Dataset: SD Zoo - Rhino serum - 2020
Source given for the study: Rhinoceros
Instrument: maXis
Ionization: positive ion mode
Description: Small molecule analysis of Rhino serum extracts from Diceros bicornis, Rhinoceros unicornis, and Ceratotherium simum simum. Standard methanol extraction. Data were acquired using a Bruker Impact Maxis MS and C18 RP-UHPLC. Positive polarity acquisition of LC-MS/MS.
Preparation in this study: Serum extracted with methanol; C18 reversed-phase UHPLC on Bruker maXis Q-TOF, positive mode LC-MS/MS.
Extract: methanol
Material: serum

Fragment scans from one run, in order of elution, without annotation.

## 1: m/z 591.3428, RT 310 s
109.1032 (46)
119.0875 (75)
146.0605 (65)
161.0953 (54)
166.0854 (49)
181.0851 (43)
188.0701 (236)
189.0747 (60)
203.0723 (48)
245.1608 (39)
253.1301 (39)
287.0584 (43)
386.2720 (82)
404.2798 (1000)
405.2826 (203)
406.2888 (68)
424.1812 (41)
487.2734 (52)
571.3970 (44)
572.3485 (55)
573.3391 (62)
574.3480 (82)
588.3261 (119)
588.3798 (74)
589.2533 (82)
589.3365 (141)
589.3824 (167)
591.3406 (490)

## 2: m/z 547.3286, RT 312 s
95.0870 (55)
107.0513 (54)
135.0812 (57)
143.0856 (53)
147.1160 (101)
161.0950 (46)
205.1221 (62)
224.1275 (50)
226.1205 (46)
255.1478 (349)
256.1533 (116)
257.1615 (48)
329.2206 (46)
349.2245 (50)
359.1858 (50)
422.2450 (946)
423.2486 (304)
424.2504 (54)
426.3130 (56)
444.3194 (67)
526.3118 (53)
527.2949 (56)
528.3312 (58)
532.3702 (53)
534.3229 (171)
544.3649 (1000)
545.3618 (658)
547.3276 (494)

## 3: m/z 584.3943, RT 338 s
101.0596 (9)
109.0659 (12)
119.0858 (12)
123.0443 (10)
149.0955 (14)
159.1162 (10)
173.0968 (10)
175.1509 (17)
179.0661 (10)
187.1485 (14)
230.1171 (11)
239.1424 (8)
245.1415 (8)
272.1644 (11)
289.1615 (10)
339.2558 (10)
466.3340 (26)
484.3444 (27)
529.2977 (8)
558.0192 (19)
563.2950 (9)
564.3875 (12)
581.3361 (22)
581.3922 (21)
581.4582 (12)
582.2883 (15)
582.3771 (24)
584.3949 (1000)

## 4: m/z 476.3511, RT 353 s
105.0681 (68)
107.0865 (63)
119.0880 (106)
121.1005 (80)
133.1017 (58)
135.1192 (65)
145.1020 (73)
147.1174 (91)
149.0973 (149)
149.1347 (79)
159.1178 (91)
161.1316 (91)
163.1480 (72)
171.1154 (82)
173.1324 (85)
175.1480 (112)
177.1653 (116)
185.1332 (72)
187.1499 (159)
189.1268 (74)
189.1640 (123)
203.1431 (73)
245.1557 (59)
455.3181 (67)
458.3373 (59)
473.2848 (63)
474.3570 (75)
476.3560 (1000)

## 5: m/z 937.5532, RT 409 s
315.2072 (16)
321.1378 (14)
323.1927 (13)
449.2452 (12)
483.3405 (13)
495.3074 (12)
497.3295 (15)
513.2737 (12)
919.5777 (12)
934.6130 (19)
935.6140 (22)
935.6626 (15)
937.5535 (1000)

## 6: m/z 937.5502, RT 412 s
123.0432 (18)
191.1396 (21)
203.1832 (19)
269.1355 (18)
323.1435 (22)
411.2230 (29)
431.3558 (22)
453.3378 (18)
467.3494 (28)
479.3017 (18)
481.3349 (25)
483.2154 (22)
495.3049 (38)
496.3148 (18)
497.3300 (18)
553.2849 (21)
934.5833 (20)
935.5307 (25)
935.5688 (32)
937.5518 (1000)

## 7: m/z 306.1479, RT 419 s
195.0935 (185)
196.0980 (140)
202.1016 (288)
203.1028 (140)
208.1013 (225)
209.1080 (251)
210.1167 (250)
211.1228 (150)
215.0925 (169)
216.1158 (217)
217.1132 (137)
218.1299 (270)
222.1000 (220)
223.1203 (307)
224.0922 (146)
224.1186 (198)
229.1057 (144)
230.1094 (180)
231.1059 (191)
232.1292 (277)
236.1056 (135)
237.1221 (819)
238.1291 (799)
239.1326 (136)
244.1278 (416)
246.1253 (1000)
252.1241 (146)
261.1318 (149)

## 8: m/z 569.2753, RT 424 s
121.0649 (35)
121.1020 (50)
123.0427 (99)
123.0839 (29)
145.0997 (48)
181.0835 (34)
195.0998 (34)
197.0816 (28)
209.0790 (28)
209.1216 (33)
225.2242 (33)
235.1340 (30)
237.1106 (57)
267.1249 (36)
437.2305 (44)
453.2270 (35)
510.2593 (65)
511.2726 (33)
539.2554 (40)
541.2791 (236)
542.2834 (119)
543.2882 (30)
550.2592 (34)
566.2478 (317)
566.3507 (51)
567.2537 (261)
567.3240 (60)
569.2759 (1000)

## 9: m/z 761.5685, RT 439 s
321.2409 (261)
322.2452 (33)
343.2254 (32)
463.3180 (1000)
464.3243 (329)
465.3318 (82)

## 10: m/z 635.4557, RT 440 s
95.0852 (64)
123.0404 (78)
162.1342 (58)
193.0840 (94)
209.0806 (192)
321.2424 (489)
322.2397 (78)
335.1036 (56)
335.1835 (137)
337.1246 (85)
337.1611 (271)
337.2046 (375)
338.2130 (160)
339.1404 (234)
339.1751 (141)
341.1607 (344)
343.2217 (120)
355.2164 (1000)
356.2211 (196)
373.2289 (625)
374.2303 (209)
552.2286 (70)
617.3807 (73)
632.3638 (61)
632.4524 (70)
633.3483 (124)
633.4246 (161)
635.4493 (403)

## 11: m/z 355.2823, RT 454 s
95.0870 (90)
187.0299 (58)
209.0782 (104)
237.1078 (77)
265.1462 (86)
267.1606 (94)
303.1832 (134)
335.1915 (96)
353.1585 (62)
355.2833 (1000)

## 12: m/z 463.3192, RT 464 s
93.0718 (196)
133.0999 (78)
135.0825 (114)
135.1171 (109)
139.0742 (52)
149.0949 (79)
151.1127 (126)
153.0907 (136)
189.1679 (57)
223.0635 (87)
281.0513 (69)
299.0624 (197)
343.2236 (53)
397.3467 (54)
402.2995 (59)
403.2787 (68)
407.2081 (51)
407.2430 (54)
443.3619 (108)
444.3615 (52)
461.2330 (63)
461.3444 (154)
463.3199 (1000)
